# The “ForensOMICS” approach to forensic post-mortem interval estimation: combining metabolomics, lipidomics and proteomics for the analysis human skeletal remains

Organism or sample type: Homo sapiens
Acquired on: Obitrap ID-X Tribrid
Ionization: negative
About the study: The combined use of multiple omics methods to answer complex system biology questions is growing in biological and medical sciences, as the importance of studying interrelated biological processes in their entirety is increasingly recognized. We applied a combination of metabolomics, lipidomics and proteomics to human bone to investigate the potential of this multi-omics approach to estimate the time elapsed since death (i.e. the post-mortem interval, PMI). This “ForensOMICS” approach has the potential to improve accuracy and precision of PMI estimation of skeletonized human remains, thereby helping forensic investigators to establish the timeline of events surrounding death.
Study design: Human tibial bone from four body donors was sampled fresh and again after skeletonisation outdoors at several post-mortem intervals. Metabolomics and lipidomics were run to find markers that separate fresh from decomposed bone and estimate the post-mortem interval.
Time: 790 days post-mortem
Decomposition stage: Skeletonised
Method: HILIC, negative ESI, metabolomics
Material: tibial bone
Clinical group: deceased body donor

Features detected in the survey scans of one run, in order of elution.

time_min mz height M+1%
12.18 969.643 2.4e4 -
12.18 828.751 2.4e4 -
12.19 894.649 8.9e4 -
12.19 871.630 5.7e4 44
12.19 1051.797 4.0e4 -
12.19 1099.980 3.4e4 92
12.20 1091.844 5.6e4 -
12.20 1093.844 4.7e4 -
12.20 1033.683 2.6e4 -
12.20 905.691 2.4e4 -
12.20 989.696 2.4e4 -
12.21 981.757 2.6e4 -
12.22 776.811 4.8e4 -
12.22 1092.846 4.3e4 -
12.22 626.792 2.9e4 -
12.22 724.797 2.5e4 -
12.23 1087.748 3.4e4 -
12.23 534.282 3.0e4 -
12.23 1069.875 2.4e4 64
12.24 945.645 1.1e5 -
12.24 997.682 4.2e4 -
12.24 1007.821 4.0e4 52
12.24 947.647 4.0e4 -
12.24 988.695 4.0e4 -
12.24 1052.798 2.5e4 -
12.24 782.827 2.4e4 -
12.25 483.326 1.2e5 -
12.25 903.599 6.0e4 -
12.25 849.627 4.1e4 -
12.25 1125.996 2.8e4 -
12.25 488.322 2.5e4 -
12.25 502.857 2.5e4 -
12.27 721.409 2.6e4 -
12.28 895.653 7.4e4 -
12.28 828.584 6.2e4 -
12.28 1050.799 4.0e4 -
12.28 1086.745 3.9e4 -
12.28 998.686 3.5e4 -
12.29 936.696 5.2e4 -
12.30 1094.843 2.8e4 -
12.31 409.289 5.2e4 -
12.33 441.279 4.3e4 -
12.33 688.765 2.5e4 -
12.35 1028.686 2.7e4 -
12.36 502.848 2.6e4 -
12.37 838.780 3.1e4 -
12.39 938.628 9.3e4 -
12.44 714.841 3.7e4 -
12.44 370.159 2.7e4 -
12.47 1121.874 5.5e4 92
12.47 760.764 2.6e4 -
12.48 1052.872 4.3e4 -
12.49 1116.876 3.7e4 64
12.49 502.855 2.5e4 -
12.50 633.342 3.0e4 -
12.50 848.809 2.8e4 -
12.53 1052.798 2.6e4 -
12.54 937.626 1.3e5 -
12.54 1069.875 3.5e4 84
12.55 945.645 1.3e5 -
12.55 988.695 4.9e4 -
12.56 518.300 3.4e4 -
12.56 980.759 5.2e4 -
12.57 847.667 6.4e4 -
12.57 1006.797 3.9e4 -
12.57 1193.924 3.2e4 -
12.58 1128.011 1.2e5 78
12.58 978.760 1.0e5 -
12.58 1174.016 9.2e4 92
12.58 946.648 8.7e4 -
12.58 766.780 4.3e4 -
12.58 1195.998 3.8e4 80
12.60 690.764 3.1e4 -
12.61 1071.889 3.2e4 80
12.61 1102.999 2.7e4 -
12.61 854.827 2.5e4 -
12.62 620.779 2.5e4 -
12.63 1094.844 3.0e4 -
12.63 524.848 2.4e4 -
12.64 762.765 2.7e4 -
12.65 700.794 3.4e4 -
12.65 502.849 3.3e4 -
12.65 768.781 2.5e4 -
12.66 630.807 6.5e4 -
12.66 1005.794 4.2e4 -
12.66 584.806 2.5e4 -
12.66 830.534 2.4e4 -
12.66 758.752 2.4e4 -
12.67 912.678 8.5e4 44
12.67 1085.908 7.4e4 56
12.67 958.715 3.0e4 -
12.67 762.455 2.6e4 -
12.67 872.630 2.6e4 -
12.68 1092.846 4.9e4 90
12.68 916.669 4.5e4 -
12.70 977.757 1.3e5 -
12.70 1050.799 4.7e4 -
12.70 1109.854 3.1e4 -
12.70 989.696 3.0e4 -
12.70 906.693 2.7e4 -
12.70 722.406 2.3e4 -
12.71 979.758 8.9e4 -
12.71 987.692 7.0e4 -
12.71 947.648 5.2e4 -
12.71 981.674 4.9e4 -
12.71 992.638 3.0e4 72
12.71 1111.855 2.7e4 -
12.71 981.759 2.6e4 -
12.71 566.901 2.4e4 -
12.72 936.696 5.6e4 -
12.72 1026.688 3.5e4 89
12.72 938.699 2.5e4 -
12.72 836.769 2.4e4 -
12.74 1049.796 5.1e4 -
12.74 832.654 2.6e4 -
12.75 1091.844 5.3e4 -
12.75 662.823 3.4e4 -
12.75 897.656 2.7e4 -
12.75 628.798 2.7e4 -
12.76 778.810 2.5e4 -
12.77 482.331 9.9e4 -
12.77 881.661 8.7e4 30
12.77 937.699 4.2e4 -
12.77 1051.797 4.2e4 -
12.77 772.795 3.2e4 -
12.77 703.443 3.2e4 -
12.77 692.778 3.1e4 -
12.77 905.691 2.8e4 -
12.77 947.737 2.5e4 -
12.77 756.462 2.5e4 -
12.78 698.794 4.8e4 -
12.78 896.652 3.5e4 -
12.78 842.790 2.8e4 -
12.78 751.407 2.5e4 -
12.79 1053.880 7.3e4 -
12.79 999.833 4.8e4 81
12.79 1055.885 2.6e4 -
12.79 494.150 2.5e4 -
12.79 834.768 2.3e4 -
12.83 1054.884 5.4e4 -
12.83 441.890 2.4e4 -
12.93 832.656 2.9e4 -
12.94 502.855 2.4e4 -
12.98 844.798 2.8e4 -
12.99 825.584 4.1e4 -
12.99 1122.887 2.5e4 -
13.00 1085.906 3.4e4 54
13.00 675.388 3.1e4 -
13.00 592.836 2.6e4 -
13.00 828.752 2.3e4 -
13.01 896.653 3.6e4 -
13.01 724.796 2.6e4 -
13.01 488.322 2.4e4 -
13.02 945.787 7.4e4 74
13.03 916.670 3.9e4 -
13.03 1114.940 2.6e4 -
13.04 945.645 9.8e4 67
13.04 796.594 9.1e4 -
13.05 894.649 7.7e4 82
13.05 831.652 4.4e4 -
13.06 1091.843 6.8e4 -
13.06 987.692 6.7e4 -
13.06 1113.938 4.8e4 -
13.06 917.676 3.2e4 -
13.06 991.636 3.0e4 72
13.07 936.696 7.1e4 -
13.07 1049.797 6.1e4 -
13.10 1094.845 4.2e4 -
13.11 484.328 3.7e4 -
13.11 958.715 2.6e4 -
13.11 891.675 2.5e4 -
13.12 980.675 1.0e5 -
13.12 988.695 5.2e4 -
13.12 937.699 4.9e4 -
13.12 832.564 4.1e4 -
13.12 1070.730 3.3e4 -
13.12 760.524 2.6e4 -
13.12 1151.877 2.6e4 -
13.15 979.672 1.1e5 -
13.15 912.601 3.7e4 -
13.15 1110.856 3.4e4 -
13.15 762.454 2.5e4 -
13.16 753.545 8.5e4 -
13.16 831.560 5.5e4 -
13.16 827.584 2.8e4 -
13.17 873.607 7.1e4 -
13.17 1069.876 6.7e4 97
13.17 1092.846 5.7e4 103
13.17 1051.797 4.9e4 69
13.17 681.505 4.6e4 -
13.17 823.617 2.8e4 -
13.17 830.535 2.4e4 -
13.18 938.700 3.1e4 -
13.18 906.693 2.4e4 -
13.19 923.709 6.1e4 -
13.19 755.544 5.2e4 -
13.20 989.695 3.2e4 -
13.21 912.678 9.6e4 44
13.21 703.443 2.9e4 -
13.21 822.610 2.9e4 -
13.22 979.758 1.0e5 -
13.22 797.591 6.7e4 -
13.22 981.760 2.9e4 -
13.23 1180.853 2.6e4 -
13.24 828.753 2.5e4 -
13.25 1050.799 5.4e4 -
13.26 1067.807 3.2e4 69
13.27 1069.730 4.2e4 -
13.27 874.610 3.9e4 -
13.31 999.834 1.3e5 73
13.31 1053.881 8.1e4 78
13.38 982.675 2.3e4 -
13.39 685.339 2.5e4 -
13.40 754.547 5.5e4 -
13.40 720.407 3.2e4 45
13.47 1117.897 3.6e4 92
13.55 873.699 3.2e4 -
13.55 709.361 3.2e4 -
13.55 421.323 2.6e4 -
13.57 1056.775 3.6e4 -
13.58 958.716 2.9e4 -
13.59 988.695 5.4e4 -
13.60 937.700 5.2e4 56
13.60 662.823 4.2e4 -
13.62 832.564 3.5e4 49
13.62 824.737 2.5e4 -
13.62 673.391 2.4e4 -
13.63 987.693 7.9e4 -
13.63 726.384 5.4e4 -
13.63 822.611 2.9e4 -
13.63 959.718 2.3e4 -
13.64 762.454 2.6e4 -
13.67 936.696 6.9e4 -
13.67 1078.837 5.5e4 -
13.68 764.773 2.5e4 -
13.73 1053.881 4.3e4 75
13.73 1194.925 2.7e4 -
13.74 1067.807 2.6e4 -
13.77 875.610 2.4e4 -
13.78 997.818 3.7e4 98
13.83 1079.838 3.2e4 -
13.86 945.645 3.5e4 -
13.87 980.759 8.1e4 -
13.91 1077.834 5.9e4 -
13.92 895.653 2.7e4 -
13.93 939.626 2.5e4 -
13.94 990.791 4.5e4 -
13.94 798.423 3.1e4 -
13.94 440.355 2.6e4 -
13.94 1015.818 2.4e4 -
13.95 1122.886 2.5e4 -
13.95 1068.809 2.4e4 -
13.96 720.781 2.6e4 -
14.00 989.789 9.3e4 -
14.00 1055.774 3.7e4 -
14.02 981.759 3.2e4 -
14.08 782.828 2.7e4 -
14.11 643.373 2.6e4 -
14.13 956.648 2.6e4 -
14.14 1109.854 4.8e4 -
14.14 881.662 2.5e4 -
14.20 637.322 2.9e4 -
14.20 1180.853 2.7e4 -
14.24 649.371 3.9e4 -
14.24 913.605 2.6e4 -
14.31 854.827 2.4e4 -
14.33 1119.880 8.2e4 89
14.39 1110.856 3.7e4 95
14.52 828.751 2.8e4 -
14.64 1055.865 2.5e4 64
14.67 1029.833 2.9e4 -
14.83 1184.895 2.4e4 -
